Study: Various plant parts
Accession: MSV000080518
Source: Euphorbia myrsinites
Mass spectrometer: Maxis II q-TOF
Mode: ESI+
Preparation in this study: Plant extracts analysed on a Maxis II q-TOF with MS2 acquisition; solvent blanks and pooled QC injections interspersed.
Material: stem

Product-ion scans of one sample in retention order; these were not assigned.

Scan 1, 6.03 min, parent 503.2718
443.2420 15; 383.2218 14; 355.1884 21; 327.1951 9; 313.1796 24; 296.1712 23; 295.1694 100; 277.1586 12; 268.1805 10; 267.1742 48; 265.1591 20; 253.1594 23; 237.1644 22; 225.1628 9; 225.1272 11; 211.1136 7; 209.1326 7; 133.1015 19

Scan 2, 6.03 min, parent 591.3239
355.1899 20; 313.1812 21; 296.1723 21; 295.1696 100; 293.1544 30; 285.1859 11; 277.1582 13; 267.1748 47; 265.1584 30; 263.1440 12; 253.1590 42; 237.1643 29; 235.1496 11; 225.1635 12; 225.1294 12; 223.1486 13; 195.1178 16; 133.1014 26

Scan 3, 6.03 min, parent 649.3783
647.2764 62; 537.2325 14; 477.2227 16; 355.1860 25; 313.1821 14; 296.1693 14; 295.1714 100; 293.1536 33; 285.1840 14; 277.1611 28; 267.1701 27; 265.1617 45; 253.1546 18; 251.1431 13; 237.1616 18; 195.1289 14; 175.1095 17; 133.1032 15

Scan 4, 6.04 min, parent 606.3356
529.2795 11; 441.2255 14; 381.2038 23; 353.1754 23; 311.1653 31; 295.1689 38; 294.1566 21; 293.1533 100; 283.1687 15; 267.1740 15; 265.1587 39; 263.1447 41; 253.1585 13; 251.1439 19; 247.1487 10; 235.1480 14; 223.1508 12; 173.0967 14

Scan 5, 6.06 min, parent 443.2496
383.2195 9; 355.1914 18; 313.1811 15; 296.1728 23; 295.1693 100; 285.1847 14; 277.1602 17; 268.1781 9; 267.1744 40; 265.1588 17; 253.1602 26; 249.1639 13; 237.1639 24; 225.1638 9; 225.1290 11; 209.1349 13; 195.1184 15; 133.1018 33

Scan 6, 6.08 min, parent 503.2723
443.2426 12; 383.2211 13; 355.1902 22; 327.1955 7; 313.1805 22; 297.1825 7; 296.1717 21; 295.1700 100; 277.1597 15; 268.1773 9; 267.1753 46; 265.1595 19; 253.1597 21; 237.1650 24; 225.1275 10; 195.1183 9; 177.1285 8; 133.1018 18

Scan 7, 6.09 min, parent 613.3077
553.2705 20; 525.2468 34; 503.2655 31; 377.1718 20; 355.1889 15; 327.1950 13; 313.1768 27; 297.1816 16; 296.1725 24; 295.1704 100; 277.1582 14; 267.1765 60; 265.1585 25; 253.1579 27; 237.1643 34; 225.1321 14; 195.1179 14; 133.1014 22

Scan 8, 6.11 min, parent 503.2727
443.2409 13; 383.2212 12; 373.2007 7; 355.1913 21; 327.1959 9; 313.1804 21; 296.1732 23; 295.1703 100; 277.1589 15; 268.1791 10; 267.1754 48; 265.1596 19; 253.1600 21; 237.1648 23; 225.1282 9; 195.1177 7; 177.1282 7; 133.1018 19

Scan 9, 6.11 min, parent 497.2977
331.1899 7; 314.1836 22; 313.1808 100; 296.1727 9; 295.1703 46; 285.1869 6; 277.1599 9; 267.1750 17; 253.1232 6; 251.1440 8; 249.1639 7; 225.1280 8; 207.1181 7; 193.0881 8; 175.0762 6; 159.0814 6; 149.0964 21; 107.0491 8

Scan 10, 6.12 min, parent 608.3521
503.2622 10; 443.2400 13; 383.2212 21; 355.1896 17; 313.1807 18; 296.1727 23; 295.1697 100; 293.1550 18; 285.1858 8; 283.1703 9; 277.1584 9; 267.1755 33; 266.1631 8; 265.1596 33; 263.1438 10; 253.1597 19; 237.1657 15; 133.1021 13

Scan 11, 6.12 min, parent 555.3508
355.1924 8; 313.1796 33; 296.1718 15; 295.1688 100; 285.1831 6; 277.1625 13; 268.1764 8; 267.1747 49; 253.1243 9; 249.1620 7; 239.1839 9; 239.1056 6; 237.1235 7; 227.1077 16; 225.1294 7; 211.1122 8; 197.1327 6; 149.0953 16

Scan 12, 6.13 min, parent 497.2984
331.1895 8; 314.1832 21; 313.1812 100; 296.1740 9; 295.1702 42; 285.1855 8; 277.1596 10; 267.1751 18; 253.1229 6; 251.1420 9; 249.1653 6; 225.1279 7; 211.1128 5; 193.0877 9; 175.0767 6; 159.0817 5; 149.0965 20; 107.0493 8

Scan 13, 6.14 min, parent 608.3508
443.2410 14; 383.2217 19; 355.1906 15; 313.1803 16; 296.1727 22; 295.1699 100; 293.1534 14; 285.1865 7; 283.1688 10; 277.1577 9; 267.1750 34; 265.1589 26; 253.1596 17; 237.1640 14; 223.1493 8; 195.1178 7; 175.1127 7; 133.1020 10

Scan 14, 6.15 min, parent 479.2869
461.2672 21; 443.2517 6; 433.2722 7; 314.1860 18; 313.1799 94; 296.1705 25; 295.1698 100; 285.1836 21; 283.1690 8; 277.1599 7; 267.1731 38; 255.1380 8; 253.1595 6; 253.1244 14; 225.1285 7; 150.0992 8; 149.0968 85; 107.0483 26

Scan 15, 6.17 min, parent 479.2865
462.2686 9; 461.2664 22; 355.1932 7; 314.1839 26; 313.1796 82; 296.1735 27; 295.1696 100; 285.1846 21; 283.1687 12; 277.1558 9; 268.1772 8; 267.1761 49; 255.1376 14; 253.1239 11; 195.1156 7; 150.0989 10; 149.0972 95; 107.0505 19

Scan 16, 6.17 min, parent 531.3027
443.2473 18; 383.2217 23; 313.1808 36; 296.1750 20; 295.1700 100; 293.1552 16; 283.1680 20; 277.1595 21; 267.1748 50; 265.1619 30; 253.1573 25; 249.1637 12; 237.1654 19; 223.1460 12; 207.1195 12; 195.1173 17; 181.1016 14; 175.1111 18

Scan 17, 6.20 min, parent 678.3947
613.3043 3; 543.2894 14; 503.2633 3; 483.2783 6; 311.1655 5; 295.1724 4; 293.1527 9; 281.1556 2; 265.1570 5; 259.1697 8; 245.1548 10; 175.1141 31; 89.0783 5; 88.0747 100

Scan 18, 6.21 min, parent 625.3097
477.2242 12; 355.1892 17; 313.1811 17; 297.1849 13; 296.1727 21; 295.1706 100; 285.1858 16; 277.1604 15; 268.1813 12; 267.1736 43; 265.1598 27; 253.1590 40; 253.1280 13; 237.1647 22; 235.1484 44; 225.1632 12; 133.1015 26; 105.0335 12

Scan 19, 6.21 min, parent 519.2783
354.1749 18; 353.1718 100; 335.1631 8

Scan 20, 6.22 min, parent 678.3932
613.3039 3; 543.2959 9; 483.2777 5; 413.2375 2; 399.2167 2; 395.2229 3; 353.1731 2; 311.1670 7; 295.1686 5; 293.1591 10; 283.1672 2; 265.1588 4; 259.1722 3; 245.1545 13; 175.1135 25; 173.0996 4; 89.0776 6; 88.0755 100

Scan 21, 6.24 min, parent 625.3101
477.2271 10; 417.2057 11; 355.1898 22; 313.1782 18; 297.1867 12; 296.1721 26; 295.1691 100; 285.1856 14; 277.1597 13; 267.1756 42; 265.1598 20; 253.1603 30; 237.1646 22; 235.1488 33; 225.1282 11; 195.1186 15; 133.1030 21; 105.0336 14

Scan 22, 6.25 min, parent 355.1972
295.1702 100; 277.1596 25; 268.1842 21; 267.1751 31; 266.1595 18; 265.1587 53; 237.1653 18; 225.1645 28; 224.1604 18; 223.1174 20; 211.1099 22; 196.1226 32; 195.1187 64; 181.1050 49; 165.0937 50; 133.1038 20; 133.0653 24; 105.0700 23

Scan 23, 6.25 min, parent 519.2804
356.1882 3; 355.1786 5; 354.1793 15; 353.1718 100; 336.1579 3; 335.1648 4; 314.1891 5; 309.1865 2; 296.1819 2; 286.1851 2; 265.1581 3; 241.1267 3; 123.1152 2; 88.0754 3

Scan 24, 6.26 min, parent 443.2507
383.2222 10; 355.1907 19; 313.1806 14; 296.1731 22; 295.1703 100; 285.1861 14; 277.1596 14; 267.1755 40; 265.1606 15; 253.1592 26; 249.1650 11; 237.1650 23; 225.1650 9; 225.1279 10; 209.1344 8; 195.1181 13; 165.0923 9; 133.1020 26

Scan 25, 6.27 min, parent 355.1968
355.1917 29; 295.1689 100; 277.1602 29; 267.1742 82; 265.1599 46; 253.1602 22; 237.1606 20; 225.1635 32; 225.1294 20; 224.1556 23; 223.1477 26; 196.1248 20; 195.1161 74; 183.1071 21; 181.1034 30; 165.0924 62; 149.0952 19; 133.1020 25

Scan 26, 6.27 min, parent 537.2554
537.2518 18; 417.2012 7; 357.1841 27; 356.1887 18; 355.1912 7; 313.1780 14; 296.1726 9; 295.1688 100; 277.1583 11; 268.1805 8; 267.1749 28; 265.1582 18; 253.1637 14; 237.1650 18; 235.1483 7; 225.1255 9; 133.1003 22; 105.0342 18

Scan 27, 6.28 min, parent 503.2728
443.2415 13; 383.2209 14; 355.1913 20; 327.1958 8; 313.1807 24; 296.1739 23; 295.1706 100; 277.1591 17; 268.1797 11; 267.1755 50; 265.1602 22; 253.1602 25; 237.1653 29; 225.1647 8; 225.1288 12; 195.1184 9; 177.1291 9; 133.1017 24

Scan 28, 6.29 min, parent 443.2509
383.2227 11; 355.1898 18; 313.1809 12; 296.1734 24; 295.1705 100; 285.1862 13; 277.1596 16; 268.1776 8; 267.1757 42; 265.1596 16; 253.1599 23; 249.1654 10; 237.1652 21; 225.1640 8; 225.1283 9; 209.1332 9; 195.1184 14; 133.1017 26

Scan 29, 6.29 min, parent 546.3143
441.2265 4; 381.2081 12; 311.1656 11; 295.1703 14; 294.1617 5; 293.1541 18; 277.1613 4; 275.1441 4; 267.1754 6; 265.1579 10; 263.1436 17; 253.1607 5; 251.1427 7; 247.1549 6; 246.1574 17; 245.1543 100; 237.1645 5; 233.1322 4

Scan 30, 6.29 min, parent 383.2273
383.2245 24; 296.1738 32; 295.1698 86; 283.1784 9; 267.1707 35; 265.1600 100; 264.1596 11; 263.1451 11; 253.1571 9; 253.1200 14; 237.1618 24; 225.1679 12; 225.1426 9; 223.1120 31; 195.1229 13; 194.1221 28; 183.1154 11; 133.1019 17
